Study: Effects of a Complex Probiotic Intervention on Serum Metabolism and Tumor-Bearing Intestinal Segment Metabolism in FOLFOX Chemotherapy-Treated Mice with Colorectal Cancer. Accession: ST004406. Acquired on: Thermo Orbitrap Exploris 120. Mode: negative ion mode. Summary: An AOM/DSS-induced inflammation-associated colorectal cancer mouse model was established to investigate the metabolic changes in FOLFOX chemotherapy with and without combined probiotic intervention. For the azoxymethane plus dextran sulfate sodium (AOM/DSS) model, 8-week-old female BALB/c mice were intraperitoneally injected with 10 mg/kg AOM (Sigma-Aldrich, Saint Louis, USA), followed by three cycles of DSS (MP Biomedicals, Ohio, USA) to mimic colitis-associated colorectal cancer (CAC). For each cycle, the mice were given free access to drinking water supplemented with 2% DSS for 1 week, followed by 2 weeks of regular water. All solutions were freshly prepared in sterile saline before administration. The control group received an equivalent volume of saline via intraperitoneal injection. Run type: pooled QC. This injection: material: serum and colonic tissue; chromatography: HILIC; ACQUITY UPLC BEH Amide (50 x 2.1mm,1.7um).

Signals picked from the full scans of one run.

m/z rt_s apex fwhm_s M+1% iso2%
138.970 250 4.6e4 5 - -
402.803 250 4.0e4 3 - -
418.777 250 4.0e4 3 - -
313.949 250 3.9e4 3 - -
394.052 250 3.1e4 4 - -
88.988 251 1.8e6 5 2 1
287.952 251 1.7e6 4 - -
366.926 251 1.4e6 3 17 9
210.972 251 8.1e5 37 - -
330.996 251 7.4e5 4 13 5
289.948 251 7.3e5 4 12 4
272.882 251 6.9e5 3 - -
348.915 251 6.4e5 3 18 8
314.964 251 4.2e5 3 10 -
290.945 251 3.8e5 4 - -
198.953 251 3.6e5 3 - -
282.975 251 3.6e5 8 - -
365.930 251 3.2e5 3 - -
312.985 251 2.7e5 4 11 -
390.832 251 2.6e5 3 - -
271.938 251 2.6e5 3 16 -
209.975 251 2.0e5 36 - -
115.003 251 2.0e5 10 - -
444.903 251 1.9e5 3 24 -
329.999 251 1.9e5 4 - -
408.973 251 1.8e5 3 19 -
387.832 251 1.8e5 3 - -
388.831 251 1.7e5 3 - -
372.970 251 1.7e5 3 - -
384.833 251 1.7e5 3 - -
236.987 251 1.6e5 5 - -
389.832 251 1.4e5 3 - -
347.919 251 1.4e5 3 - -
132.030 251 1.4e5 9 - -
273.882 251 1.3e5 3 - -
235.008 251 1.2e5 5 - -
386.831 251 1.1e5 3 - -
392.834 251 1.1e5 3 - -
192.961 251 1.1e5 4 - -
313.968 251 1.0e5 2 - -
281.978 251 1.0e5 9 - -
294.992 251 8.8e4 4 - -
197.957 251 8.6e4 4 - -
350.858 251 7.5e4 2 - -
283.067 251 7.5e4 7 - -
311.988 251 7.5e4 3 - -
274.879 251 6.2e4 2 - -
333.058 251 6.0e4 3 - -
390.962 251 5.2e4 3 - -
216.964 251 5.0e4 3 - -
181.937 251 4.6e4 5 - -
235.991 251 4.4e4 4 - -
342.875 251 4.3e4 4 - -
138.987 251 4.0e4 12 - -
443.907 251 3.9e4 2 - -
212.969 251 3.9e4 5 - -
303.130 251 3.4e4 4 - -
279.034 251 3.2e4 5 - -
296.085 251 3.1e4 4 - -
200.950 251 3.0e4 2 - -
258.920 251 2.9e4 5 - -
378.962 251 2.8e4 3 - -
284.971 251 2.6e4 5 - -
358.850 251 2.3e4 8 - -
327.001 251 2.3e4 4 - -
281.255 251 2.3e4 7 - -
262.953 252 2.7e5 8 - -
340.930 252 8.7e4 10 - -
261.001 252 7.2e4 2 - -
282.947 252 7.0e4 9 - -
166.014 252 5.5e4 9 - -
211.971 252 4.1e4 10 - -
305.000 252 3.2e4 10 - -
192.022 252 2.9e4 9 - -
263.952 252 2.8e4 6 - -
225.007 252 1.8e5 3 - -
200.965 252 1.3e5 9 - -
132.995 252 6.1e4 21 - -
243.895 252 3.6e4 8 - -
274.989 252 2.3e4 12 - -
111.008 253 5.1e5 6 5 -
85.029 253 4.7e5 6 3 -
298.922 253 3.3e4 11 - -
364.950 253 3.0e4 9 - -
171.006 254 2.1e5 9 - -
173.965 254 1.3e5 36 - -
187.024 254 3.6e4 7 - -
303.083 255 4.2e5 3 - -
212.980 255 3.7e5 2 - -
96.960 255 3.0e5 6 - -
285.072 255 2.7e5 3 - -
101.981 255 6.3e4 40 - -
138.980 256 3.1e4 11 - -
329.029 256 3.3e5 3 - -
189.040 256 5.5e4 4 - -
181.009 256 2.6e4 34 - -
230.039 256 2.5e4 27 - -
88.988 257 9.7e5 9 - -
300.048 257 3.0e4 9 - -
209.008 257 2.7e4 4 - -
